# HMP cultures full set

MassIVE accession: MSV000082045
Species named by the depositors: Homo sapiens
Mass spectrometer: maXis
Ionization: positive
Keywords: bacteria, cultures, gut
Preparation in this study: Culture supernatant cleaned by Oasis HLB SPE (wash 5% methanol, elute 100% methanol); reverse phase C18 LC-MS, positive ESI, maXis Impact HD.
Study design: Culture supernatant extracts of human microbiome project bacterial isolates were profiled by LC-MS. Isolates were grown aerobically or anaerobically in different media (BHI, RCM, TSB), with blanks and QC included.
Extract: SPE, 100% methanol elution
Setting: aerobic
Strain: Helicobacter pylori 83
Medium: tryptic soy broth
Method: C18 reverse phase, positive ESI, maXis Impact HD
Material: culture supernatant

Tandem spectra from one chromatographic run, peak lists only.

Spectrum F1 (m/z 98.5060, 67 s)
77.9921 11
85.9997 14
86.9979 100
87.0624 5
87.0921 6
95.0019 13
96.0027 61

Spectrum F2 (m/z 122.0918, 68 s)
88.0162 6
95.0422 5
97.0235 8
97.9875 7
103.0464 5
105.0643 100
106.0706 18
119.0152 5
122.0919 18

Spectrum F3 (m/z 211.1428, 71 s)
84.0734 2
86.0898 18
112.0207 2
112.0722 3
114.0646 1
114.9609 2
123.8872 2
125.0571 2
126.0734 2
138.1165 2
141.0089 2
149.0549 1
150.9238 1
153.0678 2
154.0722 3
156.1584 4
183.1454 11
184.0032 2
186.9556 2
194.1157 3
195.1149 2
206.0352 3
209.1194 2
211.1414 100

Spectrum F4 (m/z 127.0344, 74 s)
81.0258 14
82.0326 8
82.0555 6
84.9532 38
97.0231 4
99.9355 6
102.9638 4
108.0415 10
109.0220 32
127.0327 100

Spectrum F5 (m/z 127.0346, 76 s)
80.0449 5
81.0274 5
82.0550 6
84.9511 17
102.9619 5
108.0411 4
109.0257 44
110.0307 6
116.0315 4
120.9701 5
127.0339 100

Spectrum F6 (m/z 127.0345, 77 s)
80.0550 6
81.0271 4
81.0595 4
84.0379 4
84.9502 16
89.9371 6
101.9787 3
102.9580 5
103.9684 7
108.0362 5
109.0232 35
110.0221 4
120.9762 7
124.0454 5
127.0353 100

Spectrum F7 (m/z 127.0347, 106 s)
81.0407 8
84.0363 5
84.9535 20
102.9650 5
104.9679 6
109.0230 45
110.0313 9
115.0209 6
127.0354 100

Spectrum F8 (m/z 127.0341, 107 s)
81.0262 13
82.0586 10
84.9536 13
98.0908 5
102.9622 6
108.0395 5
109.0239 14
114.0423 5
127.0337 100

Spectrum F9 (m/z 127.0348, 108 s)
81.0258 7
84.9522 27
102.9561 7
108.0372 3
109.0228 23
120.9817 4
127.0355 100

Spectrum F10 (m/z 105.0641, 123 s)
79.0475 9
84.0071 6
103.0425 14
105.0640 100

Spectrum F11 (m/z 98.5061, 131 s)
77.9859 9
80.9348 5
86.9977 61
87.9959 12
88.0187 12
95.0054 32
96.0016 100
96.0737 6

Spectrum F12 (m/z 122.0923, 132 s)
79.0472 8
95.0429 13
97.9892 6
103.0485 5
105.0640 100
106.0594 9
106.9391 6
108.9507 9
113.9563 5
122.0906 33

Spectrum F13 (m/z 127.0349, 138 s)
81.0254 6
82.0590 6
84.9549 19
99.0367 6
102.9671 8
109.0207 22
120.9771 7
127.0346 100

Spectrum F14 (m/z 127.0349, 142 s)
84.9541 23
108.0410 9
109.0218 53
124.0303 15
127.0337 100

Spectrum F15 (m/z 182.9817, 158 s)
84.9717 8
89.9318 8
90.9392 6
97.9619 9
97.9810 8
99.9419 11
101.9546 10
113.0657 9
113.9572 21
116.0678 10
116.9929 8
124.0840 8
124.9398 7
125.0914 8
130.9579 5
131.9679 15
140.0949 7
140.9494 6
141.9547 28
145.0858 17
148.9777 9
149.0607 10
154.1382 11
154.1540 10
157.0876 13
159.9677 100
161.0118 10
161.8687 6
165.0923 7
166.1308 10
167.0424 11
177.9628 10

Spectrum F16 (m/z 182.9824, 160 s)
86.0907 9
89.9626 9
90.9411 29
97.9633 7
99.9379 11
100.9384 12
104.9425 9
108.9412 9
112.9441 10
113.9545 15
114.9500 8
116.0001 13
116.9664 12
124.0684 7
127.1187 10
128.9345 16
129.0505 10
135.9993 13
138.0500 11
138.0842 8
140.1026 18
141.9600 16
150.9521 16
153.1306 9
154.9953 13
155.1183 16
156.1156 15
159.9651 100
160.0506 11
160.9667 13
167.0242 8
171.0044 10
173.0236 14
177.9773 26
178.0402 13
181.1299 12

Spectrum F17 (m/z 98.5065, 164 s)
77.9929 13
86.9977 46
87.1118 5
96.0039 100

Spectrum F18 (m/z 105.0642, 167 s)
79.0437 20
103.0509 13
105.0650 100

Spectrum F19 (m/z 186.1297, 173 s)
75.0169 29
84.9468 13
97.9861 7
107.0538 13
109.0970 8
109.9981 10
111.9513 6
113.9653 13
127.0835 9
135.9862 10
136.0510 11
140.0948 8
142.0126 8
145.0990 11
145.9515 8
157.1326 10
161.0653 12
162.0086 15
163.1131 100
164.1136 8
164.1337 12
172.0272 8
172.8219 5
179.9723 9
181.1225 55
184.0695 11

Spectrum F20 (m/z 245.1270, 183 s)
83.0713 6
98.0509 8
103.0492 7
111.0760 6
120.0770 31
121.0719 12
125.9798 6
134.9951 8
153.0659 6
154.0685 15
169.0121 6
179.9833 9
201.0113 7
207.0215 6
218.0146 9
226.1600 7
226.2128 100
227.2125 10
228.2290 14
237.0297 5
245.1278 81

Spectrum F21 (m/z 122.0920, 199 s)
79.0512 5
105.0638 100
108.9994 5
122.0893 26

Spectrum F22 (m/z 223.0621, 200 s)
101.9420 7
106.0367 8
108.9539 6
118.9846 7
125.0695 6
142.9978 8
151.0124 8
159.9622 12
190.9979 8
192.0050 9
192.9865 4
196.9737 9
198.9241 5
198.9599 9
200.9696 6
202.0078 6
205.1191 7
206.8226 9
207.0264 7
209.0137 21
210.0129 12
210.9940 8
216.9642 5
221.0343 5
221.0915 4
223.0623 100

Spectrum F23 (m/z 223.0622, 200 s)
91.0508 26
109.0593 17
121.0115 14
135.0375 16
137.0245 19
149.0254 18
154.9593 16
159.9728 20
162.9662 13
165.1362 14
168.0505 10
169.0396 19
172.0090 18
172.9939 17
176.9801 11
177.0767 7
177.9755 14
189.9889 20
190.9990 39
192.0047 10
195.9962 13
207.0282 23
209.0056 30
210.0092 12
214.0389 32
214.9814 12
223.0633 100

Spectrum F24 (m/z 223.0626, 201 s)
113.0304 16
116.0378 15
129.9876 16
153.0272 20
153.9543 16
162.9348 25
177.9812 22
180.0857 20
184.0086 25
187.9709 17
196.9988 26
198.9549 33
199.9890 20
201.0029 26
206.0658 12
207.0400 100
207.1617 12
209.0118 64

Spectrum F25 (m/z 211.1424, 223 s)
84.9496 3
86.0884 22
87.0975 5
98.0360 2
98.0538 7
99.0538 2
106.0331 3
114.0889 5
115.0879 3
119.9543 3
125.9785 2
130.8860 3
138.1240 3
154.0736 4
165.1294 3
167.1439 2
183.1549 3
191.0344 2
196.0776 2
206.0389 3
211.1413 100

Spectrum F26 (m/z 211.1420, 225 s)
86.0885 13
87.0889 2
90.9698 1
98.0545 3
99.0572 2
112.0222 2
112.0696 2
114.0852 2
125.9817 1
126.0725 2
153.0593 2
154.0701 1
155.1506 4
158.9646 1
162.0059 2
163.9986 2
168.9392 2
171.1042 2
173.9973 1
177.0024 1
183.1380 2
183.9216 2
184.0134 2
185.1548 2
185.9792 2
188.9910 1
189.0732 3
193.1942 1
196.0552 3
211.1423 100

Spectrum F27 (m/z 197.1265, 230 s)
74.9245 4
98.0564 10
100.0699 9
115.9503 4
121.0360 5
124.0267 7
124.1020 6
127.0842 10
141.0688 4
149.1049 5
154.0694 13
155.0605 2
155.0774 4
165.0053 6
169.1342 13
174.9855 4
190.7824 6
197.1276 100

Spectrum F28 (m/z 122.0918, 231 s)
79.0480 7
93.0369 6
97.0210 7
103.0503 6
105.0633 100
106.0661 6
122.0916 22

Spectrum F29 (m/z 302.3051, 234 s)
88.0656 4
90.9737 15
106.0820 8
114.0811 6
125.1297 3
161.8984 5
170.1323 6
180.8636 4
197.1255 4
207.0061 5
212.9139 4
239.0929 3
243.1182 7
259.0316 8
262.9321 3
277.1030 3
279.0262 12
279.1084 7
285.3212 7
300.0301 5
302.3072 100

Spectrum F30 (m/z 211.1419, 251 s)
84.9505 3
86.0905 13
86.9465 2
98.0548 3
99.0567 1
114.0893 1
115.0900 2
115.9790 2
125.0691 2
125.9822 2
137.0929 1
138.0269 3
138.0950 3
139.1250 2
149.0558 1
153.0639 3
154.0727 5
167.0194 1
167.0521 1
170.9923 2
172.9742 1
183.1477 4
185.0192 2
188.0196 2
188.1100 2
189.0161 2
203.0088 2
206.0244 2
211.1420 100
